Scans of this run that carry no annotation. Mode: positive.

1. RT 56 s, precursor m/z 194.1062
[194.108, 5%] [186.920, 6%] [184.941, 5%] [178.965, 6%] [178.907, 7%] [170.999, 7%] [168.913, 4%] [166.932, 7%] [153.000, 5%] [152.916, 4%] [148.921, 5%] [136.943, 4%] [136.032, 11%] [135.891, 5%] [135.030, 100%] [135.009, 5%] [123.073, 5%] [120.064, 4%] [118.906, 5%] [116.894, 5%] [108.034, 5%] [107.032, 56%] [98.957, 5%] [98.043, 4%] [84.940, 10%] [82.914, 12%] [81.013, 4%] [75.015, 8%].

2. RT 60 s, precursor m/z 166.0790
[154.892, 6%] [133.928, 8%] [125.077, 8%] [123.062, 5%] [122.068, 7%] [120.064, 31%] [120.000, 6%] [111.921, 7%] [109.976, 9%] [109.010, 5%] [105.918, 5%] [103.906, 6%] [103.037, 18%] [100.916, 7%] [97.055, 8%] [90.930, 7%] [87.029, 10%] [84.941, 100%].

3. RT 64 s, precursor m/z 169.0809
[153.009, 7%] [142.091, 8%] [141.971, 6%] [128.933, 5%] [120.065, 7%] [116.952, 7%] [114.935, 11%] [110.960, 5%] [98.042, 11%] [91.034, 6%] [84.940, 100%] [79.930, 7%].

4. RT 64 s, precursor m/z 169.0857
[146.954, 12%] [140.961, 9%] [126.949, 10%] [125.979, 10%] [102.951, 5%] [98.039, 11%] [96.062, 8%] [89.920, 11%] [85.942, 9%] [85.059, 8%] [84.940, 100%] [81.013, 9%] [80.925, 7%] [78.979, 8%].

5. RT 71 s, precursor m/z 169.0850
[158.058, 5%] [142.056, 6%] [129.917, 10%] [127.079, 6%] [126.069, 9%] [123.062, 7%] [121.070, 17%] [116.950, 7%] [100.932, 6%] [95.995, 4%] [95.934, 7%] [84.941, 100%] [78.976, 9%] [78.932, 13%].

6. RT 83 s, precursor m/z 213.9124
[201.911, 10%] [195.111, 9%] [187.104, 8%] [181.898, 9%] [170.950, 11%] [169.000, 7%] [165.886, 10%] [154.092, 6%] [152.002, 9%] [144.968, 14%] [143.071, 16%] [140.902, 9%] [140.126, 10%] [139.110, 10%] [138.948, 11%] [131.915, 20%] [102.953, 7%] [100.009, 8%] [99.971, 9%] [99.044, 10%] [84.941, 100%].

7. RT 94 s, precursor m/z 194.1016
[192.091, 7%] [186.918, 5%] [181.905, 8%] [168.909, 12%] [154.062, 10%] [152.056, 7%] [136.919, 9%] [136.088, 11%] [136.029, 9%] [135.029, 100%] [132.891, 23%] [107.030, 58%] [100.044, 8%].

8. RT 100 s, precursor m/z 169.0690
[162.982, 10%] [154.057, 7%] [138.973, 9%] [138.063, 5%] [129.917, 9%] [112.937, 10%] [107.913, 12%] [104.041, 11%] [97.973, 10%] [97.941, 13%] [96.992, 17%] [92.876, 10%] [86.947, 8%] [84.941, 100%] [81.049, 10%] [80.926, 17%].

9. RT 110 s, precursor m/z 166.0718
[138.978, 5%] [128.945, 5%] [125.004, 7%] [124.960, 9%] [120.063, 15%] [119.942, 5%] [118.928, 6%] [106.944, 7%] [102.953, 11%] [84.941, 100%] [80.930, 12%] [79.037, 8%].

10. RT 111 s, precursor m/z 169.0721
[158.953, 9%] [144.945, 7%] [143.984, 7%] [118.901, 10%] [116.956, 8%] [113.019, 7%] [94.940, 7%] [89.886, 6%] [88.934, 5%] [84.941, 100%] [80.929, 12%].

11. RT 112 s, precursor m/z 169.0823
[169.081, 6%] [142.971, 10%] [138.974, 6%] [134.927, 8%] [126.946, 6%] [125.092, 8%] [120.938, 6%] [108.920, 6%] [107.931, 6%] [107.042, 6%] [88.934, 16%] [88.897, 7%] [84.941, 100%] [84.025, 6%] [83.023, 7%] [82.931, 7%] [80.925, 15%].

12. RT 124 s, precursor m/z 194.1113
[168.913, 9%] [154.060, 10%] [153.932, 6%] [150.905, 8%] [145.037, 7%] [136.034, 9%] [135.029, 100%] [129.005, 5%] [128.922, 6%] [126.010, 7%] [119.035, 8%] [116.912, 8%] [108.032, 7%] [107.031, 47%] [103.036, 5%] [90.930, 6%] [90.885, 6%] [82.913, 7%].

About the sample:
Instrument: maXis
Method: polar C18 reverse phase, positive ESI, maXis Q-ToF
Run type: pooled QC
Title: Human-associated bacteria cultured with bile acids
